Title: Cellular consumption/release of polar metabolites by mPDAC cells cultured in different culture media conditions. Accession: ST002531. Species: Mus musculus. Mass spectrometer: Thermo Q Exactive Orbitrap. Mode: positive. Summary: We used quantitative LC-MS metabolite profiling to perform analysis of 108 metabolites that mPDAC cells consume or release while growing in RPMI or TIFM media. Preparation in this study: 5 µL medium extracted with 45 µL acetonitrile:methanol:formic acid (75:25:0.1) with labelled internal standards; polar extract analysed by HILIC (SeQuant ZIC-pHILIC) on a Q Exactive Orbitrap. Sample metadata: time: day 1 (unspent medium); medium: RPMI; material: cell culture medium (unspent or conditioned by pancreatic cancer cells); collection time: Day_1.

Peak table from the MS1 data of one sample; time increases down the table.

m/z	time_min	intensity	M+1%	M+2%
93.045	9.42	1.5e5	-	-
133.820	9.42	1.2e5	-	-
74.227	9.42	1.1e5	-	-
156.096	9.44	4.4e5	-	-
136.105	9.44	2.0e5	-	-
360.177	9.44	1.6e5	-	-
162.118	9.44	1.6e5	-	-
98.952	9.44	1.6e5	-	-
195.089	9.44	1.5e5	-	-
329.141	9.44	1.3e5	-	-
156.092	9.46	6.0e5	-	-
116.071	9.46	5.0e5	-	-
156.062	9.46	4.4e5	-	-
344.115	9.46	4.3e5	-	-
191.111	9.46	3.2e5	-	-
362.084	9.46	2.5e5	-	-
264.120	9.46	2.4e5	-	-
224.345	9.46	2.1e5	-	-
178.123	9.46	2.0e5	-	-
369.115	9.46	2.0e5	-	-
753.781	9.46	1.9e5	-	-
177.070	9.46	1.9e5	-	-
446.160	9.46	1.9e5	-	-
506.437	9.46	1.8e5	-	-
86.420	9.46	1.5e5	-	-
281.031	9.46	1.3e5	-	-
156.088	9.48	4.5e5	-	-
300.169	9.48	3.4e5	-	-
424.004	9.48	2.9e5	-	-
158.078	9.48	2.0e5	-	-
168.096	9.48	1.9e5	-	-
113.241	9.48	1.8e5	-	-
156.052	9.48	1.6e5	-	-
413.084	9.48	1.6e5	-	-
90.042	9.48	1.2e5	-	-
320.167	9.50	5.2e5	-	-
156.098	9.50	4.9e5	-	-
82.053	9.50	4.4e5	-	-
95.061	9.50	3.4e5	-	-
865.300	9.50	2.6e5	-	-
292.134	9.50	2.1e5	-	-
753.773	9.50	2.1e5	-	-
112.087	9.50	1.6e5	-	-
88.810	9.50	1.6e5	-	-
115.618	9.50	1.6e5	-	-
75.805	9.50	1.3e5	-	-
85.184	9.50	1.2e5	-	-
74.280	9.50	1.0e5	-	-
383.117	9.52	4.1e5	-	-
370.198	9.52	3.9e5	-	-
335.132	9.52	3.5e5	-	-
323.154	9.52	3.4e5	-	-
310.208	9.52	2.9e5	-	-
400.245	9.52	2.6e5	-	-
213.094	9.52	2.4e5	-	-
149.337	9.52	2.3e5	-	-
384.583	9.52	2.1e5	-	-
256.780	9.52	2.1e5	-	-
121.900	9.52	1.9e5	-	-
74.219	9.52	1.9e5	-	-
74.237	9.52	1.6e5	-	-
108.151	9.52	1.5e5	-	-
98.794	9.52	1.4e5	-	-
318.971	9.52	1.3e5	-	-
500.179	9.54	6.4e5	-	-
454.187	9.54	5.6e5	-	-
280.093	9.54	3.2e5	-	-
144.066	9.54	2.9e5	-	-
236.099	9.54	2.1e5	-	-
165.625	9.54	1.9e5	-	-
215.095	9.54	1.9e5	-	-
139.018	9.54	1.8e5	-	-
113.189	9.54	1.8e5	-	-
411.560	9.54	1.7e5	-	-
85.261	9.54	1.7e5	-	-
201.665	9.54	1.4e5	-	-
74.232	9.54	1.4e5	-	-
114.055	9.56	5.7e5	-	-
173.092	9.56	5.5e5	-	-
159.576	9.56	4.9e5	-	-
242.144	9.56	4.3e5	-	-
331.112	9.56	4.2e5	-	-
225.087	9.56	2.6e5	-	-
114.067	9.56	2.1e5	-	-
271.362	9.56	1.8e5	-	-
210.043	9.56	1.8e5	-	-
77.281	9.56	1.8e5	-	-
79.115	9.56	1.7e5	-	-
97.533	9.56	1.7e5	-	-
227.562	9.56	1.5e5	-	-
93.455	9.56	1.3e5	-	-
92.062	9.58	4.5e5	-	-
865.319	9.58	3.4e5	-	-
392.167	9.58	3.0e5	-	-
494.081	9.58	2.0e5	-	-
99.431	9.58	1.9e5	-	-
211.764	9.58	1.9e5	-	-
85.197	9.58	1.7e5	-	-
229.130	9.58	1.6e5	-	-
88.001	9.58	1.3e5	-	-
